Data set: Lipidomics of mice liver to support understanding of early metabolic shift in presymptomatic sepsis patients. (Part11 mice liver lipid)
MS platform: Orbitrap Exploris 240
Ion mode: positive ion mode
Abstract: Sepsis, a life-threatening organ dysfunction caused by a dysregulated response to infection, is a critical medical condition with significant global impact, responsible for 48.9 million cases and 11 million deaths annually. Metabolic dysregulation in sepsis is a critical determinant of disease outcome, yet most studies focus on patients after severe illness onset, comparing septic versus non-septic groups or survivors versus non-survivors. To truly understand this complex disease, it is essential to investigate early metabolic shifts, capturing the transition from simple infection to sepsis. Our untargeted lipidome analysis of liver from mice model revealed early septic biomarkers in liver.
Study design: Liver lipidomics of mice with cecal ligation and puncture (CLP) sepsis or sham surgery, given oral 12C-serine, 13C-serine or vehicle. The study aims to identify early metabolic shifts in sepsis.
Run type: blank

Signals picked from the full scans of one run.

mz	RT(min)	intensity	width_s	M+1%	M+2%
549.860	20.33	5.9e4	9	-	-
1048.802	20.33	5.5e4	9	-	-
584.358	20.33	5.4e4	4	-	-
832.608	20.34	9.3e4	45	-	-
806.590	20.34	8.1e4	6	-	-
709.023	20.34	6.0e4	9	-	-
485.388	20.34	4.9e4	14	-	-
955.707	20.35	1.2e5	106	-	-
624.138	20.35	8.3e4	66	-	-
835.617	20.35	7.8e4	13	-	-
661.495	20.35	7.6e4	75	-	-
568.348	20.35	5.8e4	17	-	-
608.386	20.35	5.6e4	30	-	-
1011.084	20.35	5.2e4	3	-	-
743.546	20.36	1.3e5	7	-	-
893.664	20.36	5.8e4	6	-	-
464.431	20.36	5.7e4	29	-	-
953.581	20.36	4.7e4	6	-	-
717.441	20.37	8.1e4	91	-	-
379.917	20.37	7.5e4	114	-	-
700.520	20.37	5.5e4	11	-	-
453.398	20.37	5.0e4	5	-	-
565.855	20.38	5.6e4	5	-	-
1159.358	20.38	5.0e4	3	-	-
466.374	20.38	4.9e4	9	-	-
558.857	20.38	4.8e4	11	-	-
701.526	20.39	1.6e5	57	-	-
232.897	20.39	1.0e5	221	-	-
719.534	20.39	9.4e4	9	-	-
980.594	20.39	8.8e4	277	55	-
688.520	20.39	7.2e4	20	-	-
237.083	20.39	5.2e4	18	-	-
898.667	20.40	8.9e4	34	-	-
614.409	20.40	5.3e4	12	-	-
1041.632	20.40	4.8e4	15	-	-
760.228	20.41	1.2e5	16	-	-
762.559	20.41	1.1e5	7	-	-
796.583	20.41	1.1e5	11	-	-
469.393	20.41	6.9e4	162	-	-
1071.792	20.41	6.2e4	10	-	-
685.205	20.41	6.1e4	33	-	-
603.454	20.41	5.6e4	5	-	-
979.765	20.43	5.0e4	5	-	-
385.179	20.43	5.0e4	3	-	-
733.547	20.44	1.1e5	66	-	-
769.566	20.44	7.2e4	11	-	-
584.359	20.44	5.7e4	13	-	-
299.062	20.44	5.7e4	8	-	-
775.565	20.44	5.3e4	5	-	-
760.463	20.45	1.6e5	458	-	-
782.084	20.45	1.4e5	89	-	-
783.577	20.45	1.3e5	4	-	-
956.210	20.45	1.1e5	112	-	-
760.554	20.45	8.3e4	3	-	-
573.359	20.45	7.5e4	12	-	-
798.929	20.45	6.4e4	11	-	-
414.868	20.45	6.2e4	14	-	-
535.335	20.45	5.9e4	28	-	-
587.868	20.45	5.7e4	10	-	-
819.593	20.45	5.6e4	9	-	-
578.939	20.45	5.4e4	9	-	-
387.214	20.46	9.2e4	219	-	-
559.425	20.46	6.8e4	37	-	-
993.741	20.46	5.6e4	9	-	-
1063.785	20.46	5.5e4	10	-	-
682.180	20.47	1.4e5	44	-	-
803.589	20.47	1.0e5	45	-	-
714.528	20.47	9.6e4	10	-	-
732.446	20.47	5.4e4	7	-	-
1101.813	20.47	5.2e4	5	-	-
821.602	20.47	5.0e4	5	-	-
964.781	20.48	6.2e4	14	-	-
560.871	20.48	5.5e4	18	-	-
389.337	20.48	5.1e4	18	-	-
1091.743	20.48	5.1e4	13	-	-
784.573	20.49	8.8e4	3	-	-
848.628	20.49	7.2e4	23	-	-
762.821	20.49	7.1e4	10	-	-
617.466	20.50	9.9e4	141	-	-
914.347	20.50	9.9e4	16	87	-
772.567	20.50	8.7e4	9	-	-
983.715	20.50	7.5e4	67	-	-
273.167	20.50	6.8e4	20	-	-
795.582	20.50	6.7e4	5	-	-
723.582	20.50	5.8e4	51	-	-
719.289	20.50	5.4e4	6	-	-
218.920	20.51	1.8e5	228	-	-
745.548	20.51	1.2e5	32	-	-
718.530	20.51	9.7e4	16	-	-
768.565	20.51	7.7e4	4	-	-
691.505	20.51	6.8e4	5	-	-
760.057	20.51	5.9e4	8	-	-
466.374	20.51	5.7e4	3	-	-
369.888	20.51	5.7e4	7	-	-
653.407	20.51	5.7e4	7	-	-
267.132	20.51	5.6e4	13	-	-
701.599	20.51	4.7e4	6	-	-
450.415	20.52	8.4e4	264	-	-
615.454	20.52	7.4e4	8	-	-
696.849	20.52	7.4e4	6	-	-
659.480	20.52	5.9e4	8	-	-
823.601	20.52	5.4e4	6	-	-
1129.833	20.52	5.4e4	3	-	-
730.534	20.54	1.5e5	56	-	-
778.915	20.54	1.4e5	39	-	-
965.713	20.54	1.1e5	25	-	-
734.528	20.54	8.0e4	6	-	-
789.079	20.54	6.9e4	9	-	-
777.235	20.54	6.3e4	12	-	-
497.424	20.54	5.9e4	17	-	-
378.900	20.54	5.7e4	28	-	-
251.047	20.54	5.1e4	23	-	-
753.562	20.55	1.1e5	31	-	-
726.532	20.55	5.9e4	8	-	-
354.895	20.55	5.9e4	32	-	-
673.493	20.55	5.9e4	7	-	-
953.581	20.55	5.5e4	8	-	-
719.854	20.55	5.4e4	3	-	-
464.431	20.55	5.1e4	19	-	-
797.928	20.56	9.7e4	35	-	-
717.522	20.56	8.9e4	14	-	-
663.166	20.56	8.6e4	47	-	-
701.409	20.56	6.9e4	30	-	-
690.268	20.56	6.9e4	5	-	-
699.516	20.56	6.5e4	10	-	-
1014.751	20.56	6.2e4	16	-	-
229.180	20.56	6.0e4	36	-	-
754.554	20.56	5.7e4	5	-	-
643.820	20.56	5.4e4	9	-	-
549.918	20.56	4.9e4	11	-	-
759.901	20.57	1.3e5	12	-	-
775.565	20.57	9.5e4	24	-	-
735.539	20.57	7.7e4	5	-	-
766.562	20.57	6.6e4	3	-	-
1030.762	20.57	6.0e4	6	-	-
558.857	20.57	5.8e4	6	-	-
529.414	20.57	5.4e4	5	-	-
745.879	20.57	5.2e4	5	-	-
979.764	20.57	4.9e4	5	-	-
789.577	20.58	1.2e5	19	-	-
682.514	20.58	7.9e4	12	-	-
801.588	20.58	7.7e4	23	-	-
792.575	20.58	7.7e4	7	76	-
780.573	20.58	7.2e4	10	-	-
769.564	20.58	6.9e4	11	-	-
631.393	20.58	6.6e4	40	-	-
937.571	20.58	6.0e4	14	-	-
658.478	20.58	5.5e4	16	-	-
799.588	20.58	5.4e4	12	-	-
342.192	20.58	4.8e4	8	-	-
933.693	20.59	7.7e4	24	-	-
1159.356	20.59	6.2e4	9	-	-
717.024	20.59	5.3e4	6	-	-
1008.731	20.59	4.9e4	4	-	-
817.276	20.60	1.1e5	33	-	-
746.559	20.60	7.5e4	20	-	-
505.863	20.60	7.5e4	159	-	-
513.322	20.60	7.0e4	9	-	-
808.592	20.60	6.7e4	15	-	-
546.831	20.60	6.7e4	85	-	-
815.596	20.60	6.6e4	13	-	-
741.548	20.60	5.8e4	9	-	-
691.506	20.60	5.5e4	5	-	-
985.729	20.61	1.1e5	37	-	-
794.580	20.61	7.7e4	6	-	-
841.615	20.61	7.7e4	5	-	-
762.560	20.61	7.0e4	5	91	-
834.614	20.61	5.3e4	9	-	-
309.227	20.61	5.3e4	28	-	-
339.345	20.61	5.0e4	11	-	-
772.567	20.62	1.1e5	10	-	-
830.610	20.62	7.5e4	15	-	-
759.674	20.62	6.6e4	15	-	-
827.605	20.62	6.5e4	5	-	-
972.389	20.62	6.0e4	10	-	-
566.096	20.62	5.7e4	5	-	-
812.596	20.63	8.2e4	6	-	-
1040.633	20.63	7.6e4	30	-	-
412.853	20.63	6.6e4	35	-	-
595.371	20.63	5.8e4	9	-	-
442.337	20.63	5.3e4	12	-	-
516.374	20.63	4.8e4	23	-	-
840.126	20.65	1.5e5	69	61	-
1013.749	20.65	1.0e5	52	-	-
779.578	20.65	9.1e4	46	51	-
609.381	20.65	8.1e4	75	-	-
777.235	20.65	6.9e4	10	-	-
329.005	20.65	6.2e4	14	-	-
984.726	20.66	1.3e5	87	-	-
856.637	20.66	1.1e5	24	-	-
927.688	20.66	9.8e4	43	-	-
914.680	20.66	8.3e4	5	-	-
1101.315	20.66	7.6e4	27	-	-
993.741	20.66	7.0e4	19	-	-
578.939	20.66	6.4e4	10	-	-
672.526	20.66	5.9e4	23	-	-
322.210	20.66	5.8e4	14	-	-
791.841	20.66	5.7e4	10	-	-
806.592	20.67	1.0e5	23	-	-
760.056	20.67	8.8e4	7	107	-
675.508	20.67	7.7e4	16	-	-
784.572	20.67	6.6e4	5	-	-
612.374	20.67	6.4e4	168	-	-
1024.621	20.67	6.4e4	27	-	-
711.398	20.67	5.8e4	43	-	-
979.763	20.67	5.6e4	6	-	-
480.841	20.67	4.8e4	9	-	-
352.247	20.67	4.8e4	7	-	-
259.916	20.67	4.7e4	5	-	-
584.438	20.68	8.0e4	252	-	-
565.855	20.68	6.9e4	21	-	-
793.581	20.68	5.5e4	8	-	-
695.518	20.68	5.5e4	4	-	-
748.544	20.69	1.3e5	10	70	-
710.522	20.69	1.1e5	4	-	-
836.623	20.69	9.6e4	41	-	-
673.494	20.69	7.5e4	8	-	-
585.444	20.69	7.5e4	36	-	-
798.926	20.69	6.8e4	4	-	-
770.851	20.69	6.4e4	22	-	-
1048.803	20.69	6.2e4	24	-	-
895.333	20.69	5.9e4	18	-	-
629.464	20.69	5.9e4	7	-	-
813.595	20.70	6.7e4	10	-	-
1014.751	20.70	6.6e4	5	-	-
696.847	20.70	5.7e4	6	-	-
363.310	20.70	5.5e4	19	-	-
891.648	20.70	5.0e4	5	-	-
890.651	20.70	4.9e4	9	-	-
529.414	20.70	4.8e4	15	-	-
694.521	20.71	1.5e5	78	-	-
437.875	20.71	1.0e5	171	-	-
972.721	20.71	7.8e4	21	-	-
894.661	20.71	6.9e4	8	-	-
534.283	20.71	6.1e4	29	-	-
893.662	20.71	5.9e4	5	-	-
491.309	20.71	5.8e4	5	-	-
709.023	20.71	5.2e4	8	-	-
741.549	20.72	7.7e4	12	-	-
799.589	20.72	7.2e4	4	-	-
413.266	20.72	6.3e4	39	-	-
520.395	20.72	6.3e4	8	-	-
658.477	20.72	5.6e4	9	-	-
614.409	20.72	4.8e4	3	-	-
662.833	20.73	1.1e5	16	-	-
820.602	20.73	7.3e4	9	-	-
766.561	20.73	6.5e4	8	-	-
500.379	20.73	6.0e4	28	-	-
498.452	20.73	5.2e4	16	-	-
782.582	20.74	1.0e5	151	-	-
777.576	20.74	9.2e4	35	-	-
855.971	20.74	8.0e4	47	-	-
469.296	20.74	7.9e4	22	-	-
327.008	20.74	5.8e4	66	-	-
542.390	20.74	5.3e4	10	-	-
1063.786	20.74	4.8e4	5	-	-
811.604	20.75	1.3e5	28	-	-
607.959	20.75	7.4e4	16	-	-
783.575	20.75	7.0e4	8	-	-
573.359	20.75	6.5e4	13	-	-
848.627	20.75	5.8e4	8	-	-
701.599	20.75	5.3e4	14	-	-
229.180	20.75	5.2e4	8	-	-
788.577	20.76	8.8e4	12	-	-
894.999	20.76	8.8e4	29	-	-
735.539	20.76	7.9e4	12	-	-
768.562	20.76	6.9e4	12	-	-
688.520	20.76	6.3e4	24	-	-
981.597	20.76	5.1e4	10	-	-
743.546	20.78	1.1e5	10	-	-
820.499	20.78	9.0e4	279	-	-
378.900	20.78	7.0e4	8	-	-
784.574	20.78	6.4e4	7	-	-
991.734	20.78	6.2e4	8	-	-
709.824	20.78	6.2e4	24	-	-
1021.701	20.78	5.2e4	13	-	-
483.409	20.79	9.9e4	266	-	-
691.507	20.79	6.7e4	6	-	-
909.555	20.79	6.3e4	13	-	-
821.602	20.79	6.0e4	5	-	-
787.075	20.79	6.0e4	7	-	-
513.843	20.79	5.7e4	14	-	-
601.375	20.79	5.1e4	7	-	-
810.604	20.80	1.5e5	148	-	-
835.616	20.80	7.9e4	14	-	-
706.523	20.80	7.7e4	7	-	-
757.555	20.80	7.4e4	8	-	-
934.028	20.81	7.9e4	16	-	-
543.842	20.81	7.5e4	68	-	-
754.552	20.81	6.4e4	6	-	-
776.234	20.81	6.0e4	6	-	-
838.614	20.81	5.8e4	8	-	-
742.673	20.81	5.0e4	20	-	-
554.427	20.82	6.7e4	18	-	-
798.927	20.82	6.1e4	9	-	-
453.398	20.82	5.5e4	7	-	-
665.460	20.82	5.2e4	11	-	-
309.204	20.82	5.2e4	5	-	-
237.083	20.82	5.0e4	14	-	-
362.369	20.82	4.9e4	9	-	-
297.204	20.82	4.8e4	8	-	-
724.538	20.83	1.3e5	24	-	-
604.456	20.83	9.3e4	12	-	-
587.367	20.83	9.0e4	63	-	-
894.664	20.83	7.2e4	9	-	-
972.389	20.83	6.8e4	7	-	-
759.674	20.83	6.4e4	7	-	-
492.405	20.83	6.3e4	22	-	-
1076.764	20.83	6.1e4	14	-	-
321.264	20.83	6.0e4	19	-	-
1101.316	20.83	5.4e4	13	-	-
238.099	20.83	5.2e4	27	-	-
229.109	20.84	1.1e5	126	-	-
818.276	20.84	8.9e4	56	-	-
760.226	20.84	7.4e4	16	-	-
628.464	20.84	7.0e4	17	-	-
817.276	20.84	6.9e4	11	-	-
1024.621	20.84	6.1e4	12	-	-
865.528	20.84	5.5e4	12	-	-
705.520	20.84	5.4e4	10	-	-
666.502	20.84	5.3e4	6	-	-
372.102	20.84	4.9e4	8	-	-
682.515	20.85	8.3e4	14	-	-
699.798	20.85	8.0e4	6	-	-
521.830	20.85	7.0e4	5	-	-
914.346	20.85	6.8e4	20	-	-
777.236	20.85	6.6e4	9	-	-
624.472	20.85	6.2e4	10	-	-
979.765	20.85	5.8e4	11	-	-
876.639	20.85	5.7e4	5	-	-
717.521	20.85	5.6e4	8	-	-
536.166	20.85	5.2e4	57	-	-
568.348	20.85	5.0e4	25	-	-
628.500	20.86	1.0e5	241	-	-
762.821	20.86	8.2e4	13	-	-
610.624	20.86	7.4e4	42	-	-
663.166	20.86	7.2e4	8	-	-
701.409	20.86	7.0e4	17	-	-
1072.295	20.86	7.0e4	33	-	-
439.382	20.86	6.7e4	100	-	-
719.535	20.86	6.6e4	11	-	-
876.531	20.86	5.2e4	15	-	-
485.388	20.86	5.2e4	8	-	-
614.449	20.86	5.0e4	8	-	-
875.987	20.87	9.2e4	19	-	-
856.638	20.87	8.4e4	8	-	-
898.665	20.87	6.0e4	8	-	-
728.535	20.87	5.8e4	5	-	-
329.005	20.87	5.5e4	15	-	-
576.535	20.87	5.3e4	7	-	-
320.960	20.87	4.9e4	16	-	-
643.485	20.88	1.3e5	7	-	-
642.479	20.88	8.9e4	63	-	-
734.527	20.88	8.6e4	6	-	-
573.852	20.88	8.3e4	118	-	-
914.677	20.88	7.3e4	8	-	-
661.495	20.88	6.9e4	11	-	-
956.707	20.88	6.0e4	16	-	-
425.364	20.88	5.5e4	9	-	-
469.393	20.88	5.5e4	10	-	-
1159.357	20.88	5.5e4	5	-	-
342.191	20.88	5.4e4	10	-	-
584.358	20.88	4.8e4	7	-	-
702.537	20.90	1.0e5	121	-	-
991.733	20.90	9.6e4	8	-	-
714.526	20.90	8.3e4	6	-	-
818.593	20.90	7.3e4	9	-	-
745.456	20.90	6.7e4	16	-	-
623.803	20.90	6.6e4	9	-	-
776.473	20.90	6.5e4	14	-	-
569.434	20.91	1.5e5	93	-	-
607.960	20.91	7.7e4	8	-	-
673.495	20.91	6.8e4	5	-	-
718.529	20.91	6.5e4	8	-	-
442.337	20.91	6.1e4	9	-	-
579.362	20.91	6.0e4	11	-	-
723.582	20.91	5.7e4	23	-	-
251.047	20.91	5.3e4	15	-	-
464.431	20.91	5.0e4	9	-	-
496.384	20.91	4.6e4	7	-	-
762.891	20.92	7.0e4	5	-	-
494.442	20.92	6.5e4	8	-	-
220.003	20.92	6.5e4	26	-	-
1072.797	20.92	4.7e4	5	-	-
345.898	20.93	1.7e5	133	-	-
1014.252	20.93	9.1e4	3	-	-
996.604	20.93	8.5e4	15	-	-
565.855	20.93	7.4e4	10	-	-
513.322	20.93	7.1e4	16	-	-
609.881	20.93	6.4e4	9	-	-
732.447	20.93	5.1e4	7	-	-
413.885	20.94	9.1e4	94	-	-
206.894	20.94	6.3e4	17	-	-
573.360	20.94	5.0e4	5	-	-
535.335	20.94	4.8e4	11	-	-
551.346	20.95	6.0e4	9	-	-
587.868	20.95	5.6e4	5	-	-
389.973	20.95	5.4e4	9	-	-
480.841	20.95	5.2e4	5	-	-
298.347	20.95	5.1e4	7	-	-
